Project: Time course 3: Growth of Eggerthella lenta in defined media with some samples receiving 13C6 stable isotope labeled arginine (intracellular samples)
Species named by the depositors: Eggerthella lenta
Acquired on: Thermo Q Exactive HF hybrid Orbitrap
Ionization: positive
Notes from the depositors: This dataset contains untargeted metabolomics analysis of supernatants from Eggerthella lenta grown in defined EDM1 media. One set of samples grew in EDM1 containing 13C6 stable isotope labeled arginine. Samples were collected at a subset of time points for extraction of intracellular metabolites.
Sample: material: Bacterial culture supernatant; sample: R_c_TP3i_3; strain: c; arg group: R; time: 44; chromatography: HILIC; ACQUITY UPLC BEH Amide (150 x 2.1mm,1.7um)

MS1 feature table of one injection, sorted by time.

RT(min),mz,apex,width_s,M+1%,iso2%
6.35,60.064,2.1e5,17,-,-
6.35,214.150,2.0e5,8,-,-
6.35,214.126,8.5e4,8,-,-
6.35,119.086,7.8e4,32,-,-
6.35,136.097,7.4e4,6,-,-
6.35,214.048,7.2e4,9,-,-
6.35,239.139,5.7e4,3,-,-
6.35,100.077,4.1e4,4,-,-
6.36,196.152,6.0e4,8,-,-
6.37,60.056,5.0e5,2,-,-
6.37,270.155,1.0e5,6,-,-
6.37,146.118,4.6e4,4,-,-
6.38,196.180,1.9e5,27,-,-
6.38,147.077,1.9e5,4,-,-
6.38,173.129,1.7e5,3,-,-
6.38,253.128,7.4e4,6,-,-
6.38,198.196,7.0e4,7,-,-
6.38,117.139,5.7e4,26,-,-
6.38,220.170,5.5e4,104,-,-
6.38,233.122,5.1e4,5,-,-
6.38,214.133,5.0e4,9,-,-
6.39,90.055,4.1e5,8,-,-
6.39,198.177,2.6e5,9,-,-
6.39,196.160,2.3e5,29,-,-
6.39,106.086,2.2e5,11,-,-
6.39,95.049,2.0e5,39,-,-
6.39,74.060,1.1e5,39,-,-
6.39,196.156,1.1e5,7,-,-
6.39,197.168,9.6e4,23,-,-
6.40,214.057,7.3e4,5,-,-
6.41,88.076,2.3e5,2,-,-
6.41,214.203,5.1e4,17,-,-
6.42,77.039,6.7e5,6,-,-
6.42,88.095,8.0e4,55,-,-
6.42,227.220,4.0e4,15,-,-
6.43,75.100,4.2e5,32,-,-
6.44,214.064,1.1e5,19,-,-
6.45,88.076,2.3e5,7,-,-
6.45,606.371,4.4e4,16,-,-
6.47,77.037,9.0e4,6,-,-
6.47,170.027,7.1e4,10,-,-
6.48,215.105,9.4e4,7,-,-
6.48,233.122,5.5e4,30,-,-
6.49,196.178,1.7e5,11,-,-
6.49,78.042,4.7e4,5,-,-
6.49,213.869,4.5e4,19,-,-
6.50,114.091,3.7e5,24,-,-
6.50,60.056,3.7e5,12,-,-
6.50,180.102,3.3e5,3,-,-
6.50,134.118,2.4e5,8,-,-
6.50,73.076,1.9e5,32,-,-
6.50,117.139,7.4e4,9,-,-
6.50,159.149,4.7e4,21,-,-
6.51,184.181,5.8e4,5,-,-
6.52,116.107,1.9e5,27,-,-
6.52,118.068,6.4e4,22,-,-
6.53,90.055,4.0e5,6,-,-
6.53,70.065,2.6e5,7,-,-
6.53,145.170,1.5e5,21,-,-
6.53,75.094,5.2e4,12,-,-
6.54,115.087,4.4e5,5,-,-
6.54,120.066,2.2e5,69,-,-
6.54,106.086,2.2e5,6,-,-
6.54,146.118,2.2e5,4,-,-
6.54,120.104,2.1e5,29,-,-
6.54,198.177,2.1e5,10,-,-
6.54,196.153,7.4e4,12,-,-
6.54,195.123,5.7e4,18,-,-
6.55,106.050,4.7e4,7,-,-
6.55,196.188,4.4e4,8,-,-
6.56,90.055,3.6e5,3,-,-
6.56,196.160,1.9e5,20,-,-
6.56,76.076,9.0e4,4,-,-
6.57,88.076,2.0e5,6,-,-
6.57,73.076,1.6e5,3,-,-
6.57,198.181,1.4e5,5,-,-
6.57,64.016,6.3e4,23,-,-
6.57,260.151,5.3e4,39,-,-
6.57,91.054,5.0e4,21,-,-
6.57,214.138,4.9e4,6,-,-
6.57,240.123,4.0e4,2,-,-
6.60,157.109,3.5e5,3,-,-
6.60,214.033,3.0e5,19,13,-
6.60,196.121,7.5e4,17,-,-
6.60,166.108,4.3e4,8,-,-
6.60,288.196,3.9e4,17,-,-
6.61,77.039,6.9e5,5,-,-
6.61,214.071,3.3e5,27,-,-
6.61,214.145,2.9e5,13,-,-
6.61,102.128,2.4e5,21,-,-
6.61,95.049,2.1e5,6,-,-
6.61,715.065,1.0e5,6,-,-
6.61,159.027,4.8e4,19,-,-
6.61,181.139,4.4e4,6,-,-
6.62,713.068,1.4e5,5,-,-
6.62,711.071,1.2e5,6,-,-
6.62,709.075,6.1e4,5,-,-
6.62,717.063,6.0e4,6,-,-
6.63,214.121,8.5e4,16,-,-
6.63,214.978,8.2e4,4,-,-
6.64,360.202,9.6e4,4,-,-
6.65,338.050,4.5e4,5,-,-
6.65,214.210,4.3e4,32,-,-
6.66,214.109,2.6e5,3,-,-
6.66,84.911,1.1e5,3,-,-
6.66,196.187,4.3e4,13,-,-
6.68,86.909,1.0e5,5,-,-
6.68,239.150,6.2e4,6,-,-
6.68,118.069,5.5e4,6,-,-
6.69,210.113,4.4e5,3,12,-
6.69,214.070,3.1e5,7,-,-
6.69,92.037,2.5e5,2,-,-
6.69,84.911,2.4e5,5,-,-
6.69,206.085,6.2e4,5,-,-
6.69,198.907,4.6e4,6,-,-
6.70,214.105,4.5e5,27,-,-
6.70,95.049,1.9e5,5,-,-
6.70,196.184,7.8e4,11,-,-
6.70,196.152,6.1e4,8,-,-
6.71,77.039,6.6e5,7,6,-
6.71,100.112,1.5e5,3,-,-
6.71,158.024,1.4e5,4,-,-
6.71,228.197,9.5e4,9,-,-
6.71,184.933,8.1e4,7,-,-
6.71,186.930,5.0e4,5,-,-
6.71,158.035,4.3e4,4,-,-
6.71,196.910,4.1e4,10,-,-
6.72,191.085,6.6e4,4,-,-
6.72,229.907,4.6e4,6,-,-
6.73,145.109,4.0e5,3,-,-
6.73,88.076,1.6e5,6,-,-
6.73,196.180,1.3e5,13,-,-
6.73,213.207,8.5e4,12,-,-
6.74,132.105,4.5e4,16,-,-
6.76,131.930,8.9e4,4,-,-
6.76,231.103,6.5e4,36,-,-
6.76,174.953,6.4e4,4,-,-
6.76,260.151,4.7e4,8,-,-
6.77,198.177,2.1e5,12,-,-
6.77,214.150,2.0e5,4,-,-
6.77,125.071,9.2e4,7,-,-
6.77,197.168,6.4e4,18,-,-
6.77,119.086,5.6e4,14,-,-
6.78,102.128,2.0e5,30,-,-
6.78,100.112,1.9e5,67,-,-
6.78,159.092,1.8e5,3,-,-
6.78,130.065,1.1e5,3,-,-
6.78,132.081,1.0e5,3,-,-
6.78,206.095,7.8e4,3,-,-
6.78,78.042,4.2e4,3,-,-
6.78,122.081,4.2e4,4,-,-
6.79,265.112,2.5e5,3,-,-
6.79,146.060,1.7e5,5,-,-
6.79,144.081,1.0e5,3,-,-
6.79,171.113,5.2e4,5,-,-
6.80,281.009,4.7e5,3,-,-
6.80,112.896,3.4e5,3,-,-
6.80,114.893,1.2e5,2,-,-
6.81,131.049,4.6e5,3,10,-
6.81,91.054,1.6e5,4,-,-
6.81,105.070,7.8e4,10,-,-
6.81,121.078,7.4e4,3,-,-
6.81,214.129,6.0e4,11,-,-
6.81,364.970,5.5e4,3,-,-
6.81,266.152,4.8e4,4,-,-
6.81,79.054,4.1e4,4,-,-
6.82,325.960,4.5e5,3,10,23
6.82,149.060,3.7e5,4,-,-
6.82,409.921,2.9e5,3,-,-
6.82,214.109,2.9e5,13,-,-
6.82,107.049,2.4e5,4,12,-
6.82,167.083,2.4e5,3,-,-
6.82,493.883,1.0e5,2,-,-
6.82,411.919,9.4e4,3,-,-
6.82,93.070,5.9e4,4,-,-
6.82,379.169,5.2e4,3,-,-
6.82,60.499,4.9e4,3,-,-
6.82,577.843,4.9e4,4,-,-
6.82,352.816,4.4e4,7,-,-
6.83,90.055,3.6e5,12,-,-
6.83,214.148,2.9e5,4,-,-
6.83,203.224,1.6e5,8,-,-
6.83,105.045,1.5e5,31,-,-
6.83,418.174,4.4e4,3,-,-
6.84,234.126,6.4e5,6,-,-
6.84,542.732,2.3e5,7,-,-
6.84,374.809,2.0e5,8,-,-
6.84,236.141,1.8e5,6,-,-
6.84,380.218,1.7e5,4,-,-
6.84,460.768,1.5e5,8,-,-
6.84,247.058,1.3e5,4,-,-
6.84,201.089,9.5e4,7,-,-
6.84,117.139,9.4e4,14,-,-
6.84,710.655,9.4e4,6,-,-
6.84,376.807,7.1e4,9,-,-
6.84,126.921,6.9e4,4,-,-
6.84,189.052,4.2e4,6,-,-
6.85,214.035,1.9e5,7,-,-
6.85,63.010,7.7e4,6,-,-
6.85,294.843,6.4e4,3,-,-
6.85,794.615,5.8e4,5,-,-
6.85,63.011,5.5e4,6,-,-
6.86,628.691,8.0e4,6,-,-
6.87,115.087,5.1e5,19,-,-
6.87,458.770,2.7e5,8,-,-
6.87,79.990,1.3e5,6,-,-
6.87,626.693,1.0e5,7,-,-
6.87,156.042,7.7e4,7,-,-
6.87,235.130,7.1e4,7,-,-
6.87,712.653,5.3e4,6,-,-
6.87,236.124,5.1e4,4,-,-
6.87,796.614,4.1e4,4,-,-
6.88,421.237,1.0e5,3,-,-
6.88,544.730,9.9e4,7,-,-
6.88,214.122,6.4e4,20,-,-
6.88,197.069,4.2e4,7,-,-
6.90,198.177,1.3e5,4,-,-
6.90,74.099,5.3e4,17,-,-
6.92,214.126,4.7e4,9,-,-
6.94,345.185,4.7e5,4,17,-
6.94,132.529,1.7e5,4,-,-
6.94,131.677,1.6e5,4,-,-
6.94,198.177,1.4e5,3,-,-
6.94,291.975,1.4e5,4,-,-
6.94,280.819,1.3e5,7,-,-
6.94,69.070,8.0e4,5,-,-
6.94,627.821,5.6e4,4,-,-
6.94,73.084,5.5e4,13,-,-
6.94,459.898,4.4e4,3,-,-
6.95,112.896,3.9e5,10,-,-
6.95,92.037,2.0e5,18,-,-
6.95,87.094,1.6e5,4,-,-
6.95,214.119,1.3e5,18,-,-
6.95,114.893,1.0e5,7,-,-
6.95,282.816,8.7e4,7,-,-
6.95,75.032,4.5e4,4,-,-
6.95,643.290,3.9e4,4,-,-
6.96,132.111,3.8e5,4,-,-
6.96,214.116,9.5e4,15,-,-
6.96,173.128,5.6e4,8,-,-
6.96,128.082,5.1e4,9,-,-
6.96,78.042,4.8e4,9,-,-
6.97,132.131,3.8e5,4,-,-
6.97,132.075,3.4e5,3,-,-
6.97,88.076,3.1e5,7,-,-
6.97,214.035,2.0e5,4,15,-
6.97,115.087,6.4e5,10,-,-
6.97,104.071,1.3e5,24,-,-
6.97,176.092,1.2e5,3,-,-
6.97,232.027,1.1e5,4,-,-
6.97,439.033,7.2e4,5,-,-
6.97,212.852,5.8e4,7,-,-
6.97,127.087,5.3e4,7,-,-
6.99,214.031,2.7e5,17,-,-
6.99,214.112,1.7e5,19,-,-
6.99,150.113,8.4e4,25,-,-
6.99,200.074,4.6e4,25,-,-
6.99,437.906,4.4e4,5,-,-
6.99,198.177,1.5e5,13,-,-
6.99,159.027,4.4e4,19,-,-
7.01,142.004,1.5e5,9,-,-
7.02,90.055,3.5e5,19,-,-
7.02,70.065,3.2e5,16,-,-
7.02,111.092,1.6e5,21,-,-
7.02,60.056,9.2e4,21,-,-
7.02,139.915,7.7e4,13,-,-
7.02,170.129,5.7e4,20,-,-
7.02,142.098,5.4e4,5,-,-
7.02,353.944,4.8e4,9,-,-
7.02,197.168,4.8e4,12,-,-
7.02,352.817,4.7e4,6,-,-
7.05,214.977,6.3e4,6,-,-
7.05,213.208,5.6e4,6,-,-
7.05,213.975,4.1e4,13,-,-
7.06,77.039,5.4e5,5,-,-
7.06,75.100,3.1e5,12,-,-
7.06,60.045,2.5e5,9,-,-
7.06,101.107,9.4e4,58,-,-
7.06,117.139,6.3e4,40,-,-
7.06,268.855,6.0e4,6,-,-
7.06,200.164,5.8e4,24,-,-
7.06,150.128,4.4e4,16,-,-
7.06,148.112,4.3e4,20,-,-
7.06,174.896,4.2e4,12,-,-
7.07,196.180,1.3e5,24,-,-
7.07,233.122,5.0e4,31,-,-
7.07,214.045,4.4e4,14,-,-
7.08,118.067,4.7e4,9,-,-
7.09,214.050,4.9e4,8,-,-
7.11,69.070,5.1e5,2,-,-
7.11,269.983,2.4e5,4,-,-
7.11,73.076,1.3e5,8,-,-
7.11,204.124,1.2e5,3,-,-
7.11,85.076,1.2e5,52,-,-
7.11,113.107,1.1e5,8,-,-
7.11,182.082,6.4e4,4,-,-
7.11,197.168,5.3e4,7,-,-
7.11,259.954,4.8e4,3,-,-
7.11,139.050,4.7e4,20,-,-
7.11,196.184,4.6e4,29,-,-
7.11,196.188,4.3e4,8,-,-
7.12,181.139,1.4e5,5,-,-
7.12,87.093,7.3e4,5,-,-
7.12,273.054,7.2e4,4,-,-
7.12,237.087,7.1e4,2,-,-
7.12,228.196,5.6e4,37,-,-
7.12,362.114,4.7e4,4,-,-
7.12,192.040,4.5e4,5,-,-
7.12,132.530,4.0e4,5,-,-
7.13,232.027,4.0e5,5,-,-
7.13,70.065,2.9e5,10,-,-
7.13,345.185,1.2e5,4,-,-
7.13,254.009,1.0e5,6,-,-
7.13,448.211,7.3e4,2,-,-
7.13,263.025,6.5e4,4,-,-
7.13,234.027,5.4e4,6,-,-
7.13,447.203,5.2e4,2,-,-
7.13,317.116,5.2e4,2,-,-
7.13,446.136,4.2e4,3,-,-
7.13,214.205,4.2e4,21,-,-
7.13,319.117,3.9e4,2,-,-
7.14,221.093,1.2e5,3,-,-
7.14,221.998,5.0e4,4,-,-
7.14,283.999,4.7e4,5,-,-
7.15,97.076,5.9e4,9,-,-
7.16,132.076,4.4e4,4,-,-
7.18,84.081,1.1e5,21,-,-
7.18,214.064,8.6e4,15,-,-
7.18,216.081,7.7e4,8,19,-
7.18,158.020,3.9e4,15,-,-
7.19,72.081,6.5e5,12,-,-
7.19,62.060,2.8e5,3,-,-
7.19,214.149,2.3e5,5,-,-
7.19,214.067,2.1e5,4,-,-
7.19,128.118,2.0e5,36,-,-
7.19,86.060,1.0e5,51,-,-
7.19,214.057,6.7e4,8,-,-
7.19,231.103,6.2e4,31,-,-
7.19,197.168,5.8e4,8,-,-
7.19,119.086,4.6e4,10,-,-
7.19,157.134,4.2e4,18,-,-
7.19,196.152,4.1e4,16,-,-
7.19,260.151,3.9e4,34,-,-
7.20,77.039,5.2e5,6,-,-
7.20,141.959,4.9e5,26,4,-
7.20,231.111,9.7e4,6,-,-
7.20,97.969,9.2e4,24,-,-
7.20,172.957,7.1e4,17,-,-
7.20,215.081,7.0e4,4,-,-
7.20,131.930,4.4e4,15,-,-
7.21,92.037,1.7e5,12,-,-
7.24,113.964,6.9e4,20,-,-
7.24,138.103,5.7e4,3,-,-
7.24,232.114,4.0e4,6,-,-
7.25,257.161,1.6e5,3,-,-
7.25,223.988,4.4e4,29,-,-
7.25,214.054,4.2e4,8,-,-
7.26,90.055,2.6e5,17,-,-
7.26,214.060,5.8e4,8,-,-
7.28,187.058,1.1e5,4,-,-
7.30,75.100,2.2e5,9,-,-
7.30,159.969,1.2e5,21,-,-
7.30,197.168,4.9e4,9,-,-
7.34,87.092,6.9e5,5,-,-
7.34,153.102,2.3e5,8,10,-
7.34,209.997,4.8e4,4,-,-
7.35,70.065,2.7e5,8,-,-
7.35,102.055,2.1e5,3,-,-
7.35,122.081,2.0e5,5,-,-
7.35,353.029,2.0e5,3,-,-
7.35,271.966,1.4e5,5,-,-
7.35,181.139,1.4e5,3,-,-
7.35,198.177,1.3e5,13,-,-
7.35,84.081,1.3e5,5,-,-
7.35,245.005,1.2e5,5,-,-
7.35,249.983,1.2e5,4,-,-
7.35,248.975,1.1e5,5,-,-
7.35,145.097,9.6e4,62,-,-
7.35,375.011,9.0e4,3,-,-
7.35,77.037,6.5e4,6,-,-
7.35,352.021,6.2e4,3,-,-
7.35,239.954,6.0e4,5,-,-
7.35,251.984,4.5e4,3,-,-
7.35,355.029,4.0e4,3,-,-
7.36,214.032,2.0e5,6,-,-
7.36,95.049,1.7e5,12,10,-
7.36,114.066,1.6e5,59,-,-
7.36,194.022,1.4e5,5,-,-
7.36,73.076,1.0e5,5,-,-
7.36,86.060,9.2e4,4,-,-
7.36,61.011,6.2e4,2,-,-
7.36,89.107,4.4e4,42,-,-
7.37,123.055,4.7e5,3,-,-
7.37,261.936,3.9e4,5,-,-
7.38,231.130,5.7e4,8,-,-
7.39,215.105,7.6e4,5,-,-
7.39,214.053,6.8e4,5,-,-
7.39,214.122,5.5e4,7,-,-
7.40,77.039,4.8e5,11,7,-
7.40,140.997,4.4e4,4,-,-
